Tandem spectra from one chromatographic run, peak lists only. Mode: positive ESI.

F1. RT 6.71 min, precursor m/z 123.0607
pico m/z 77.020, int. 90
pico m/z 79.003, int. 119
pico m/z 79.026, int. 87
pico m/z 80.058, int. 746
pico m/z 88.032, int. 225
pico m/z 90.954, int. 125
pico m/z 90.994, int. 87
pico m/z 95.072, int. 103
pico m/z 96.051, int. 133
pico m/z 97.019, int. 119
pico m/z 97.035, int. 307
pico m/z 99.952, int. 220
pico m/z 107.037, int. 87
pico m/z 123.061, int. 999

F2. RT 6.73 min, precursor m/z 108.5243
pico m/z 75.006, int. 38
pico m/z 78.000, int. 51
pico m/z 80.019, int. 40
pico m/z 87.012, int. 787
pico m/z 90.955, int. 62
pico m/z 94.023, int. 55
pico m/z 95.018, int. 170
pico m/z 96.017, int. 999
pico m/z 97.017, int. 85
pico m/z 99.955, int. 91
pico m/z 100.084, int. 38
pico m/z 104.018, int. 36
pico m/z 105.021, int. 69
pico m/z 106.020, int. 61

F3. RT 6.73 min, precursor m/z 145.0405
pico m/z 79.004, int. 266
pico m/z 81.000, int. 256
pico m/z 84.968, int. 999
pico m/z 97.014, int. 834
pico m/z 99.009, int. 400
pico m/z 102.978, int. 269
pico m/z 104.018, int. 118
pico m/z 118.971, int. 98
pico m/z 120.987, int. 118
pico m/z 121.974, int. 272
pico m/z 122.024, int. 794
pico m/z 124.020, int. 155
pico m/z 131.967, int. 185
pico m/z 139.042, int. 128

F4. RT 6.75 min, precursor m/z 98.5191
pico m/z 77.021, int. 51
pico m/z 85.010, int. 58
pico m/z 86.010, int. 53
pico m/z 87.011, int. 854
pico m/z 88.032, int. 85
pico m/z 89.958, int. 34
pico m/z 90.127, int. 38
pico m/z 90.954, int. 341
pico m/z 93.862, int. 23
pico m/z 96.016, int. 999
pico m/z 96.999, int. 58
pico m/z 97.016, int. 81

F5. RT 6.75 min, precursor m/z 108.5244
pico m/z 78.008, int. 67
pico m/z 85.011, int. 33
pico m/z 85.942, int. 30
pico m/z 86.016, int. 147
pico m/z 87.012, int. 606
pico m/z 90.955, int. 53
pico m/z 95.016, int. 74
pico m/z 96.016, int. 999
pico m/z 96.113, int. 39
pico m/z 97.016, int. 142
pico m/z 99.955, int. 91
pico m/z 104.025, int. 61
pico m/z 105.022, int. 272
pico m/z 106.961, int. 35

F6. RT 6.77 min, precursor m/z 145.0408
pico m/z 79.003, int. 65
pico m/z 80.999, int. 170
pico m/z 84.968, int. 411
pico m/z 85.070, int. 58
pico m/z 97.015, int. 260
pico m/z 99.010, int. 286
pico m/z 100.112, int. 67
pico m/z 102.011, int. 84
pico m/z 102.978, int. 172
pico m/z 112.960, int. 60
pico m/z 121.971, int. 246
pico m/z 122.024, int. 999
pico m/z 123.971, int. 88
pico m/z 131.962, int. 84

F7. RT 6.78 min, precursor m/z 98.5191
pico m/z 78.006, int. 166
pico m/z 86.014, int. 90
pico m/z 87.011, int. 999
pico m/z 88.035, int. 87
pico m/z 89.942, int. 46
pico m/z 90.957, int. 133
pico m/z 92.960, int. 95
pico m/z 93.012, int. 177
pico m/z 96.016, int. 569
pico m/z 97.014, int. 97

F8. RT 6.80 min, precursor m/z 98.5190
pico m/z 77.978, int. 32
pico m/z 84.011, int. 52
pico m/z 85.998, int. 110
pico m/z 87.012, int. 999
pico m/z 87.032, int. 77
pico m/z 88.011, int. 39
pico m/z 89.947, int. 41
pico m/z 90.955, int. 90
pico m/z 91.958, int. 43
pico m/z 94.991, int. 30
pico m/z 96.017, int. 812
pico m/z 97.016, int. 148

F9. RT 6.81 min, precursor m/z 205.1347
pico m/z 84.968, int. 663
pico m/z 97.013, int. 142
pico m/z 102.974, int. 150
pico m/z 120.957, int. 95
pico m/z 120.986, int. 102
pico m/z 144.042, int. 124
pico m/z 168.030, int. 117
pico m/z 174.988, int. 999
pico m/z 177.985, int. 150
pico m/z 179.132, int. 95
pico m/z 182.941, int. 98
pico m/z 188.977, int. 106
pico m/z 199.939, int. 95
pico m/z 201.950, int. 98

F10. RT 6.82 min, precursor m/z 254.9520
pico m/z 168.928, int. 174
pico m/z 169.935, int. 453
pico m/z 174.990, int. 207
pico m/z 183.913, int. 325
pico m/z 185.935, int. 187
pico m/z 201.928, int. 263
pico m/z 203.926, int. 191
pico m/z 203.936, int. 233
pico m/z 204.950, int. 473
pico m/z 213.930, int. 187
pico m/z 234.958, int. 999
pico m/z 236.951, int. 204
pico m/z 239.940, int. 181
pico m/z 252.959, int. 795

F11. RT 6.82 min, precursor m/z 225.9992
pico m/z 74.958, int. 139
pico m/z 90.955, int. 238
pico m/z 107.960, int. 179
pico m/z 136.957, int. 222
pico m/z 137.970, int. 187
pico m/z 156.982, int. 300
pico m/z 163.940, int. 147
pico m/z 166.964, int. 150
pico m/z 174.988, int. 999
pico m/z 181.952, int. 150
pico m/z 184.973, int. 932
pico m/z 193.002, int. 155
pico m/z 202.984, int. 177
pico m/z 210.930, int. 145

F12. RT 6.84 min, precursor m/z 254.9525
pico m/z 84.966, int. 180
pico m/z 166.961, int. 159
pico m/z 168.930, int. 226
pico m/z 169.936, int. 269
pico m/z 170.942, int. 180
pico m/z 183.913, int. 159
pico m/z 185.929, int. 170
pico m/z 186.937, int. 390
pico m/z 201.927, int. 444
pico m/z 203.941, int. 999
pico m/z 204.950, int. 296
pico m/z 206.943, int. 148
pico m/z 234.958, int. 598
pico m/z 252.960, int. 506

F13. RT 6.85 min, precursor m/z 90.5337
pico m/z 78.007, int. 214
pico m/z 86.028, int. 206
pico m/z 87.012, int. 999
pico m/z 88.007, int. 160

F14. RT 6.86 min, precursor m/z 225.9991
pico m/z 102.962, int. 125
pico m/z 114.979, int. 152
pico m/z 118.953, int. 218
pico m/z 131.979, int. 102
pico m/z 136.958, int. 366
pico m/z 140.982, int. 148
pico m/z 153.960, int. 140
pico m/z 156.980, int. 176
pico m/z 174.989, int. 999
pico m/z 178.986, int. 135
pico m/z 181.961, int. 135
pico m/z 184.973, int. 673
pico m/z 186.963, int. 144
pico m/z 192.997, int. 99

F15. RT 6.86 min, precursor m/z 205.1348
pico m/z 84.967, int. 999
pico m/z 139.080, int. 154
pico m/z 150.997, int. 141
pico m/z 156.946, int. 124
pico m/z 156.981, int. 478
pico m/z 158.955, int. 120
pico m/z 163.020, int. 120
pico m/z 169.945, int. 124
pico m/z 171.989, int. 137
pico m/z 174.989, int. 397
pico m/z 178.130, int. 132
pico m/z 184.972, int. 320
pico m/z 187.960, int. 137
pico m/z 205.131, int. 124

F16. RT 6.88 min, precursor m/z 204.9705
pico m/z 84.968, int. 999
pico m/z 98.996, int. 111
pico m/z 102.973, int. 96
pico m/z 108.963, int. 115
pico m/z 125.992, int. 126
pico m/z 148.976, int. 100
pico m/z 152.958, int. 107
pico m/z 159.999, int. 107
pico m/z 174.947, int. 153
pico m/z 174.991, int. 245
pico m/z 184.969, int. 153
pico m/z 192.957, int. 142
pico m/z 201.938, int. 107
pico m/z 202.973, int. 103

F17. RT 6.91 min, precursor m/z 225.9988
pico m/z 90.952, int. 85
pico m/z 107.958, int. 78
pico m/z 113.972, int. 105
pico m/z 116.978, int. 118
pico m/z 118.950, int. 166
pico m/z 120.959, int. 72
pico m/z 136.960, int. 113
pico m/z 138.968, int. 145
pico m/z 156.980, int. 243
pico m/z 174.991, int. 999
pico m/z 178.983, int. 75
pico m/z 184.974, int. 397
pico m/z 192.918, int. 78
pico m/z 207.984, int. 69

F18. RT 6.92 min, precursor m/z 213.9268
pico m/z 84.968, int. 999
pico m/z 102.976, int. 445
pico m/z 104.002, int. 87
pico m/z 120.987, int. 115
pico m/z 135.121, int. 70
pico m/z 146.997, int. 87
pico m/z 174.989, int. 101
pico m/z 186.940, int. 112
pico m/z 196.946, int. 136
pico m/z 197.938, int. 77
pico m/z 200.950, int. 75
pico m/z 203.943, int. 117
pico m/z 204.950, int. 136
pico m/z 206.952, int. 108

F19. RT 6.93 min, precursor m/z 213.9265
pico m/z 84.966, int. 999
pico m/z 85.971, int. 67
pico m/z 90.912, int. 85
pico m/z 100.081, int. 114
pico m/z 100.999, int. 59
pico m/z 102.977, int. 284
pico m/z 120.987, int. 201
pico m/z 127.041, int. 65
pico m/z 169.936, int. 65
pico m/z 170.969, int. 61
pico m/z 183.911, int. 130
pico m/z 194.953, int. 83
pico m/z 206.942, int. 65
pico m/z 207.934, int. 93

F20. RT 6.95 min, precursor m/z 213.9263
pico m/z 84.967, int. 999
pico m/z 100.995, int. 92
pico m/z 102.976, int. 455
pico m/z 125.992, int. 114
pico m/z 136.180, int. 114
pico m/z 162.040, int. 92
pico m/z 169.934, int. 127
pico m/z 171.111, int. 116
pico m/z 183.916, int. 100
pico m/z 186.944, int. 160
pico m/z 201.929, int. 95
pico m/z 203.944, int. 130
pico m/z 204.949, int. 111
pico m/z 209.965, int. 106

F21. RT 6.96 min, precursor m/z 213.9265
pico m/z 81.038, int. 62
pico m/z 84.967, int. 999
pico m/z 88.957, int. 77
pico m/z 102.979, int. 119
pico m/z 108.918, int. 73
pico m/z 120.986, int. 193
pico m/z 137.096, int. 59
pico m/z 139.002, int. 98
pico m/z 167.920, int. 90
pico m/z 168.930, int. 108
pico m/z 185.931, int. 80
pico m/z 186.913, int. 62
pico m/z 186.941, int. 95
pico m/z 203.942, int. 105

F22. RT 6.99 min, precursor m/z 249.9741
pico m/z 83.055, int. 131
pico m/z 84.966, int. 278
pico m/z 124.092, int. 139
pico m/z 144.961, int. 159
pico m/z 167.927, int. 166
pico m/z 175.996, int. 143
pico m/z 184.976, int. 309
pico m/z 185.929, int. 353
pico m/z 186.940, int. 163
pico m/z 203.940, int. 999
pico m/z 205.948, int. 186
pico m/z 209.959, int. 194
pico m/z 226.959, int. 404
pico m/z 234.953, int. 301

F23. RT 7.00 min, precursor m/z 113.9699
pico m/z 84.926, int. 21
pico m/z 90.954, int. 999
pico m/z 92.955, int. 40
pico m/z 100.950, int. 111
pico m/z 106.970, int. 25
pico m/z 108.017, int. 26
pico m/z 108.965, int. 405
pico m/z 113.970, int. 105

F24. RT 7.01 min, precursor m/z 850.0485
pico m/z 245.942, int. 310
pico m/z 250.913, int. 80
pico m/z 276.983, int. 74
pico m/z 299.927, int. 74
pico m/z 304.939, int. 76
pico m/z 501.951, int. 80
pico m/z 543.961, int. 100
pico m/z 655.982, int. 93
pico m/z 675.971, int. 82
pico m/z 676.021, int. 85
pico m/z 807.867, int. 80
pico m/z 807.999, int. 999
pico m/z 809.006, int. 376
pico m/z 850.041, int. 134

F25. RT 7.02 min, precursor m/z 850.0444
pico m/z 175.992, int. 67
pico m/z 183.948, int. 60
pico m/z 185.960, int. 80
pico m/z 232.923, int. 61
pico m/z 245.935, int. 91
pico m/z 248.921, int. 86
pico m/z 317.936, int. 90
pico m/z 320.914, int. 95
pico m/z 471.961, int. 65
pico m/z 635.970, int. 61
pico m/z 675.984, int. 188
pico m/z 807.999, int. 999
pico m/z 809.007, int. 144
pico m/z 810.025, int. 92

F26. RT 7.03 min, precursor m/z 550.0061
pico m/z 115.966, int. 348
pico m/z 133.974, int. 999
pico m/z 136.071, int. 158
pico m/z 151.988, int. 237
pico m/z 177.100, int. 154
pico m/z 246.927, int. 205
pico m/z 247.935, int. 387
pico m/z 293.907, int. 146
pico m/z 325.915, int. 162
pico m/z 441.324, int. 166
pico m/z 464.823, int. 209
pico m/z 524.814, int. 162
pico m/z 526.974, int. 154
pico m/z 545.781, int. 142

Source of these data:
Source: Mus musculus
Instrument: impact
Sample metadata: time: 8 weeks post-infection; extract: aqueous (50% methanol); treatment: Leishmania major infection; material: ear tissue, lesion-adjacent edge or matched edge
Study: Leishmania major ear infection Apr 2017
MassIVE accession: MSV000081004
